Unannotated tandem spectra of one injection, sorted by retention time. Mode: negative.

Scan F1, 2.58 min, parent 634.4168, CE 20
FAINT (0-10%): [181.1235 / 200.1555 / 258.2384 / 634.4218]
MODERATE (10-50%): [200.1390 / 255.2321 / 255.2494 / 256.2438]
INTENSE (50-100%): [199.1341]

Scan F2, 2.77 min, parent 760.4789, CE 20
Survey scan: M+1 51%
FAINT (0-10%): [196.0411 / 223.0803 / 275.1639 / 307.2136 / 326.1889]
MODERATE (10-50%): [249.1881 / 256.2424 / 326.2115]
INTENSE (50-100%): [255.2309 / 293.1716 / 325.2018 / 760.4833]

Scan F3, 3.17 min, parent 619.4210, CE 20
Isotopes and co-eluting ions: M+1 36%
INTENSE (50-100%): [129.6006]

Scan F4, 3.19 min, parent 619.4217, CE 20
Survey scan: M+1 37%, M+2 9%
INTENSE (50-100%): [197.8109]

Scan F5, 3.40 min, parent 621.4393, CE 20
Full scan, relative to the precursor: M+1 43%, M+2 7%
INTENSE (50-100%): [290.7295]

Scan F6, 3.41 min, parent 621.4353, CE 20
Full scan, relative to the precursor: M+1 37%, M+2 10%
INTENSE (50-100%): [255.2431]

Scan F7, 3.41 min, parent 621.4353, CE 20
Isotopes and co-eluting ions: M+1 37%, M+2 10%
INTENSE (50-100%): [212.9880]

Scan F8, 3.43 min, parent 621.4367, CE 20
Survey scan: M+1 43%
INTENSE (50-100%): [194.9030]

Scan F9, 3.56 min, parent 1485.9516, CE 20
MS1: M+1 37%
FAINT (0-10%): [506.2521 / 1483.9595 / 1485.9567]
MODERATE (10-50%): [505.2573 / 743.4821]
INTENSE (50-100%): [741.4729 / 742.4758]

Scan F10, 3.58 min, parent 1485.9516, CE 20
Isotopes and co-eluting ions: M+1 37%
FAINT (0-10%): [506.2574 / 1483.9520 / 1485.9542]
MODERATE (10-50%): [505.2569 / 743.4857 / 744.4922]
INTENSE (50-100%): [741.4716 / 742.4736]

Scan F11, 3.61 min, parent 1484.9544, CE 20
FAINT (0-10%): [742.4366 / 744.4984]
MODERATE (10-50%): [505.2684 / 742.4778]
INTENSE (50-100%): [741.4674 / 743.4858]

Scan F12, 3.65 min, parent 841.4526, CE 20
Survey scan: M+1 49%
MODERATE (10-50%): [152.9873 / 163.8994 / 207.9187 / 214.9726 / 236.9310 / 236.9439 / 237.9445 / 255.2322 / 256.2355 / 262.9472 / 355.1649 / 379.3135 / 403.1261 / 459.1504 / 475.1313 / 476.1416 / 557.1917 / 559.1942 / 561.2477 / 736.3398 / 766.4435 / 767.3758 / 795.3901 / 798.4116 / 807.4099 / 807.8073]
INTENSE (50-100%): [659.3555 / 825.4062]

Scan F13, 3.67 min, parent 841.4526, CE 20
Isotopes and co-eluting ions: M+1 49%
MODERATE (10-50%): [154.9429 / 171.0080 / 172.9541 / 176.9019 / 206.9138 / 225.0040 / 413.2284 / 456.1741 / 477.3300 / 496.1028 / 559.1391 / 580.2029 / 795.3583 / 808.5518 / 809.3873 / 824.4129]
INTENSE (50-100%): [163.8939 / 179.8914 / 205.9064 / 255.2168 / 263.9453 / 277.2169 / 294.9510 / 298.9805 / 532.1832 / 557.1675 / 808.4152 / 825.3866]

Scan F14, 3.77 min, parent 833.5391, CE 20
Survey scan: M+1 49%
FAINT (0-10%): [152.9984 / 241.0148 / 256.2360 / 278.2184]
MODERATE (10-50%): [255.2343 / 279.2316]
INTENSE (50-100%): [277.2164]

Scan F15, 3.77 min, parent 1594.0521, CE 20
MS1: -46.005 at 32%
FAINT (0-10%): [278.2181 / 513.3123 / 774.5526 / 819.6968]
MODERATE (10-50%): [277.2175 / 773.5233]
INTENSE (50-100%): [819.5228 / 820.5363]

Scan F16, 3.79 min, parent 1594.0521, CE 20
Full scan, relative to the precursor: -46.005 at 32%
FAINT (0-10%): [277.2063 / 696.3639 / 747.5307 / 773.5237 / 805.4033 / 1548.0753 / 1549.0626]
MODERATE (10-50%): [277.2226 / 513.3122]
INTENSE (50-100%): [819.5200 / 820.5280]

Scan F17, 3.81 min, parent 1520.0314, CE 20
MODERATE (10-50%): [746.5010]
INTENSE (50-100%): [745.5039]

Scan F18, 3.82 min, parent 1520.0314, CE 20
MODERATE (10-50%): [746.5098]
INTENSE (50-100%): [745.5018]

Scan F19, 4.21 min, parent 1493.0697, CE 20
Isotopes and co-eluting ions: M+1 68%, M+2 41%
FAINT (0-10%): [279.2277 / 280.2383]
MODERATE (10-50%): [715.5142]
INTENSE (50-100%): [714.5089]

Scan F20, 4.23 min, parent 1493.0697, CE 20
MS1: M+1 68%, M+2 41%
FAINT (0-10%): [279.2330]
MODERATE (10-50%): [715.5154]
INTENSE (50-100%): [714.5084]

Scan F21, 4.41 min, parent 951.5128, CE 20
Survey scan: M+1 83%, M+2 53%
FAINT (0-10%): [482.1978 / 497.1890 / 498.1892 / 523.1728 / 541.1686 / 550.1826 / 551.1936 / 552.1885 / 553.1735 / 557.1896 / 577.1806 / 594.1944 / 626.2007 / 628.2232 / 629.2112 / 906.5028 / 907.5228]
MODERATE (10-50%): [540.1628 / 554.1799 / 555.1895 / 556.1917 / 627.2087 / 905.5256]
INTENSE (50-100%): [951.5141]

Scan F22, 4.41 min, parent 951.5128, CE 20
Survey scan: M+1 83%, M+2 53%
FAINT (0-10%): [497.1792 / 542.1701 / 550.1395 / 550.1837 / 551.1937 / 553.1808 / 557.1905 / 568.1919 / 626.2002 / 627.2035 / 628.2122 / 629.2137 / 906.5098 / 907.5079]
MODERATE (10-50%): [540.1652 / 541.1720 / 554.1809 / 555.1892 / 556.1918 / 905.5027]
INTENSE (50-100%): [951.5115]

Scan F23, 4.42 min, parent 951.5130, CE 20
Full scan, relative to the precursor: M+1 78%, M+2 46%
FAINT (0-10%): [497.1846 / 541.1697 / 542.1724 / 551.1844 / 553.1726 / 557.1913 / 626.2032 / 628.2108 / 629.2148 / 906.5144 / 907.5118 / 908.5256]
MODERATE (10-50%): [540.1661 / 554.1821 / 555.1871 / 556.1910 / 627.2078 / 905.5067]
INTENSE (50-100%): [951.5134]

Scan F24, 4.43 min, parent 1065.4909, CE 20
FAINT (0-10%): [99.9204 / 100.9421 / 159.9816 / 280.8659 / 435.2614 / 553.1561 / 553.1890 / 555.1810 / 661.1088 / 680.1271 / 847.4990 / 991.4269 / 1008.4465 / 1009.4337]
MODERATE (10-50%): [100.9336 / 679.1219 / 710.1294 / 711.1376 / 712.1370 / 1007.4556 / 1065.4952]
INTENSE (50-100%): [158.9748]

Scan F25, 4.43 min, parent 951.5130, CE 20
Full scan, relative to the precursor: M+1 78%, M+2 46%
FAINT (0-10%): [497.1814 / 541.1705 / 542.1662 / 551.1948 / 553.1736 / 557.1896 / 626.2050 / 627.2084 / 628.2148 / 629.2094 / 905.5089 / 906.5124 / 907.5132]
MODERATE (10-50%): [540.1644 / 554.1807 / 555.1886 / 556.1921]
INTENSE (50-100%): [951.5126]

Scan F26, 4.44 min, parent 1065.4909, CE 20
FAINT (0-10%): [158.9290 / 159.0321 / 554.1797 / 620.0949 / 635.1257 / 660.0752 / 680.1202 / 711.2288 / 907.5329 / 989.4277 / 990.4661 / 1008.4957 / 1009.4809 / 1011.4655]
MODERATE (10-50%): [100.9328 / 158.9689 / 159.9750 / 553.1816 / 583.6817 / 661.1114 / 679.1129 / 710.1342 / 711.1537 / 712.1324 / 1007.4467 / 1065.4879]
INTENSE (50-100%): [158.9776]

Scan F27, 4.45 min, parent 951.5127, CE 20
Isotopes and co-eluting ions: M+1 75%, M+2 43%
FAINT (0-10%): [497.1838 / 541.1686 / 542.1683 / 551.1917 / 553.1788 / 557.1917 / 628.2111 / 905.5089 / 906.5162 / 907.5153]
MODERATE (10-50%): [540.1650 / 554.1827 / 555.1885 / 556.1904 / 626.2032 / 627.2086]
INTENSE (50-100%): [951.5137]

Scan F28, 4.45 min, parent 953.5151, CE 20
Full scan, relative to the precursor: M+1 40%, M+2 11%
FAINT (0-10%): [542.1688 / 543.1753 / 551.1937 / 552.1857 / 553.1762 / 558.1868 / 597.1862 / 626.2021 / 629.2118 / 905.5090 / 907.5070 / 908.5195]
MODERATE (10-50%): [540.1655 / 541.1678 / 554.1789 / 555.1862 / 556.1900 / 557.1902 / 627.2067 / 628.2054 / 906.5080]
INTENSE (50-100%): [951.5113 / 953.5147]

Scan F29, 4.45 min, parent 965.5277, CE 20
FAINT (0-10%): [482.1727 / 540.7788 / 541.1421 / 541.1820 / 542.1595 / 550.1770 / 553.1777 / 556.1794 / 557.1768 / 570.1892 / 626.1960 / 626.2213 / 627.1915 / 627.2248 / 628.2038 / 906.5058 / 907.5195]
MODERATE (10-50%): [540.1629 / 554.1860 / 555.1937 / 556.2039 / 905.5024]
INTENSE (50-100%): [965.5295]

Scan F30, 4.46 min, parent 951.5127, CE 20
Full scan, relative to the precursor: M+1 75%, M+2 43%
FAINT (0-10%): [497.1753 / 541.1678 / 542.1690 / 550.1864 / 551.1970 / 553.1777 / 557.1923 / 626.2001 / 628.2117 / 629.2145 / 906.5098 / 907.5119]
MODERATE (10-50%): [540.1642 / 554.1797 / 555.1880 / 556.1902 / 627.2092 / 905.5056]
INTENSE (50-100%): [951.5110]

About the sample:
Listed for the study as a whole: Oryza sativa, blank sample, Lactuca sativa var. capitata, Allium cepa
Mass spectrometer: Waters Xevo G2 Q-Tof
Sample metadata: growth med: soil (promix and vermiculite); cultivar: Kerutama; tissue: leaf, stem; organism: Allium cepa
Title: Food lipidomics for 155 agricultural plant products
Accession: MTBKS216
